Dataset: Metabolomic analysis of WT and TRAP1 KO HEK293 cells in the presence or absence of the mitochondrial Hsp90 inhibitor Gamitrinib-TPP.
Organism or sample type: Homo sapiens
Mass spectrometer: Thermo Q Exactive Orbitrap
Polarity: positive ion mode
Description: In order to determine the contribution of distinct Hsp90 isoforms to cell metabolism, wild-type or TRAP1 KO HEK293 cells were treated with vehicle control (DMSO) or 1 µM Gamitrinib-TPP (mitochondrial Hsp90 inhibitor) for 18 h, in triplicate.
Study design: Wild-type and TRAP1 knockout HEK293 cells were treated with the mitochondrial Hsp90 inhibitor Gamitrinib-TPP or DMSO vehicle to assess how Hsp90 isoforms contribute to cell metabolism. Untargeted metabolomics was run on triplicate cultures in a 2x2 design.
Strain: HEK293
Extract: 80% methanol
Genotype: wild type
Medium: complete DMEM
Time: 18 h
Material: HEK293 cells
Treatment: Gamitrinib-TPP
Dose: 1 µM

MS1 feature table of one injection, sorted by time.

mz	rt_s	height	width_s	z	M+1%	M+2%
126.022	553	2.4e4	46	-	-	-
571.112	553	2.1e4	6	-	-	-
505.086	553	2.1e4	13	-	-	-
392.287	553	2.1e4	92	-	-	-
467.127	553	1.7e4	6	-	-	-
149.071	553	1.7e4	64	-	-	-
150.128	553	1.6e4	48	-	-	-
173.165	553	1.6e4	70	-	-	-
445.075	553	1.5e4	8	-	-	-
248.027	554	9.1e4	20	-	-	-
466.036	554	2.1e4	6	-	-	-
406.071	554	1.9e4	9	-	-	-
394.010	554	1.5e4	20	-	-	-
384.089	554	1.4e4	6	-	-	-
302.031	555	5.3e4	20	-	-	-
284.003	555	3.8e4	19	-	-	-
264.001	555	3.1e4	19	-	-	-
134.060	555	2.3e4	21	-	-	-
148.039	555	2.1e4	26	-	-	-
513.083	555	1.8e4	8	-	-	-
216.161	555	1.7e4	75	-	-	-
306.029	555	1.6e4	12	-	-	-
239.019	555	1.6e4	25	-	-	-
330.029	555	1.6e4	27	-	-	-
256.175	555	1.5e4	43	-	-	-
173.092	556	9.9e4	14	-	-	-
324.022	556	2.5e4	20	-	-	-
136.022	556	2.0e4	47	-	-	-
309.052	556	1.7e4	32	-	-	-
324.013	556	1.7e4	18	-	-	-
147.998	556	1.6e4	48	-	-	-
173.078	559	2.2e4	35	-	-	-
203.015	560	8.5e4	16	-	-	-
156.102	560	6.3e4	20	-	-	-
302.974	560	2.5e4	59	-	-	-
278.123	560	2.1e4	26	-	-	-
157.061	562	1.4e5	13	-	-	-
329.007	562	1.1e5	72	1	19	-
134.081	562	2.9e4	22	-	-	-
177.087	562	2.2e4	13	-	-	-
133.982	562	1.6e4	42	-	-	-
184.920	563	3.5e4	37	-	-	-
78.956	564	3.3e4	73	-	-	-
238.012	566	6.0e4	16	-	-	-
232.118	566	4.1e4	21	-	-	-
226.988	566	3.9e4	48	-	-	-
247.079	566	1.7e4	13	-	-	-
194.048	567	1.9e5	17	1	6	-
246.108	567	2.8e4	17	-	-	-
343.234	567	2.8e4	15	-	-	-
244.129	567	2.7e4	12	-	-	-
186.113	567	2.1e4	54	-	-	-
278.956	567	1.9e4	53	-	-	-
316.080	567	1.6e4	36	-	-	-
331.024	568	2.7e4	17	-	-	-
281.054	568	2.6e4	16	-	-	-
160.901	568	2.5e4	65	-	-	-
303.037	568	1.6e4	16	-	-	-
205.068	570	1.6e5	24	-	-	-
265.077	570	4.9e4	20	-	-	-
286.996	571	3.2e4	41	-	-	-
309.041	571	2.2e4	19	-	-	-
262.077	571	2.1e4	26	-	-	-
148.035	571	1.7e4	15	-	-	-
378.133	571	1.6e4	9	-	-	-
175.108	572	1.6e5	16	1	8	-
287.059	572	5.7e4	17	1	19	16
210.957	572	4.1e4	46	-	-	-
203.103	572	2.7e4	15	-	-	-
248.124	572	2.6e4	12	-	-	-
277.089	572	2.4e4	19	-	-	-
411.010	572	2.0e4	33	-	-	-
202.943	572	1.9e4	38	-	-	-
286.943	572	1.9e4	45	-	-	-
352.968	572	1.8e4	33	-	-	-
238.074	572	1.8e4	12	-	-	-
219.072	572	1.8e4	11	-	-	-
250.892	572	1.7e4	33	-	-	-
147.959	572	1.7e4	42	-	-	-
127.050	574	1.6e5	12	-	-	-
197.090	574	5.0e4	17	-	-	-
147.076	574	4.1e4	17	-	-	-
278.903	575	3.2e4	41	-	-	-
338.884	575	2.8e4	34	-	-	-
296.918	575	2.3e4	36	-	-	-
106.972	576	3.8e4	79	-	-	-
244.932	576	3.5e4	43	-	-	-
168.946	578	1.1e5	43	-	-	-
321.914	578	3.7e4	43	-	-	-
270.965	578	2.7e4	46	-	-	-
444.894	578	1.7e4	28	-	-	-
186.912	578	1.6e4	43	-	-	-
144.928	579	2.0e5	47	-	-	-
148.114	579	4.7e4	28	-	-	-
344.892	579	1.6e4	30	-	-	-
218.114	579	1.5e4	17	-	-	-
147.118	579	1.5e4	18	-	-	-
322.910	580	1.4e5	44	1	19	12
234.918	580	3.9e4	44	-	-	-
284.134	582	4.5e4	18	-	-	-
304.899	582	2.8e4	46	-	-	-
189.970	582	2.7e4	43	-	-	-
400.887	582	1.8e4	39	-	-	-
404.913	582	1.8e4	32	-	-	-
146.926	582	1.7e4	43	-	-	-
204.993	583	3.2e4	44	-	-	-
429.093	584	2.6e4	14	-	-	-
389.016	584	1.9e4	21	-	-	-
306.116	585	2.5e4	13	-	-	-
104.104	585	2.1e4	14	-	-	-
233.107	587	4.7e4	14	-	-	-
407.111	587	4.4e4	16	-	-	-
243.095	587	3.3e4	23	-	-	-
159.077	587	1.6e4	17	-	-	-
243.109	587	1.5e4	10	-	-	-
177.087	588	2.9e4	16	-	-	-
183.044	588	1.7e4	12	-	-	-
169.058	588	1.7e4	10	-	-	-
230.114	588	1.6e4	10	-	-	-
202.069	589	1.3e5	22	-	-	-
148.097	589	8.3e4	35	-	-	-
146.092	589	6.8e4	62	-	-	-
162.076	589	4.8e4	31	-	-	-
263.073	589	3.1e4	17	-	-	-
371.113	589	2.8e4	13	-	-	-
261.144	589	2.5e4	22	-	-	-
207.088	589	2.1e4	53	-	-	-
276.144	589	1.6e4	9	-	-	-
247.140	591	1.2e5	13	-	-	-
180.087	591	1.2e5	42	-	-	-
210.017	591	1.1e5	14	-	-	-
149.027	591	4.5e4	12	-	-	-
250.949	591	3.0e4	42	-	-	-
225.022	591	2.9e4	18	-	-	-
174.087	591	2.7e4	18	-	-	-
82.945	591	2.4e4	36	-	-	-
266.172	591	2.0e4	18	-	-	-
113.035	591	2.0e4	12	-	-	-
249.144	591	1.7e4	15	-	-	-
229.962	591	1.6e4	34	-	-	-
273.108	591	1.5e4	12	-	-	-
204.009	592	5.4e4	10	-	-	-
301.021	592	4.6e4	24	-	-	-
547.182	592	2.5e4	11	-	-	-
161.092	592	2.1e4	49	-	-	-
250.178	592	1.8e4	18	-	-	-
157.080	592	1.7e4	12	-	-	-
285.043	593	1.5e5	24	1	20	15
229.118	593	1.3e5	15	1	9	10
290.160	593	7.5e4	12	-	-	-
193.095	593	4.7e4	15	-	-	-
147.022	593	3.6e4	10	-	-	-
405.199	593	2.8e4	19	-	-	-
261.121	593	2.2e4	17	-	-	-
401.214	593	2.2e4	13	-	-	-
251.031	593	1.7e4	15	-	-	-
279.039	595	1.0e5	27	1	20	-
175.119	595	3.7e4	20	-	-	-
154.086	595	2.0e4	71	-	-	-
193.002	595	1.8e4	39	-	-	-
149.117	595	1.8e4	38	-	-	-
268.022	595	1.5e4	8	-	-	-
165.925	595	1.5e4	25	-	-	-
336.997	595	1.5e4	17	-	-	-
244.079	596	2.7e5	15	1	10	-
224.059	596	7.6e4	11	-	-	-
80.948	596	6.6e4	40	-	-	-
361.041	596	2.5e4	21	-	-	-
169.097	596	1.8e4	14	-	-	-
537.166	596	1.7e4	41	-	-	-
116.118	596	1.6e4	42	-	-	-
231.143	596	1.6e4	44	-	-	-
96.922	596	1.6e4	40	-	-	-
290.076	596	1.5e4	10	-	-	-
204.098	596	1.5e4	5	-	-	-
393.297	597	6.8e4	26	1	30	-
233.063	597	5.0e4	9	-	-	-
114.055	597	4.4e4	19	-	-	-
406.985	597	4.1e4	14	-	-	-
198.089	597	3.7e4	13	-	-	-
188.176	597	2.5e4	18	-	-	-
339.060	597	2.0e4	24	-	-	-
473.092	597	2.0e4	11	-	-	-
277.065	597	1.8e4	5	-	-	-
306.030	597	1.6e4	10	-	-	-
328.011	597	1.5e4	15	-	-	-
320.065	598	1.2e5	27	1	14	-
383.115	598	9.8e4	12	-	-	-
219.026	598	7.9e4	22	-	-	-
199.180	598	4.7e4	10	-	-	-
424.996	598	4.7e4	15	-	-	-
459.102	598	3.5e4	20	-	-	-
111.092	598	3.0e4	19	-	-	-
125.107	598	2.9e4	16	-	-	-
323.011	598	2.7e4	11	-	-	-
495.074	598	2.6e4	10	-	-	-
610.184	598	2.2e4	19	-	-	-
510.959	598	2.0e4	9	-	-	-
383.103	598	2.0e4	16	-	-	-
100.051	598	1.9e4	48	-	-	-
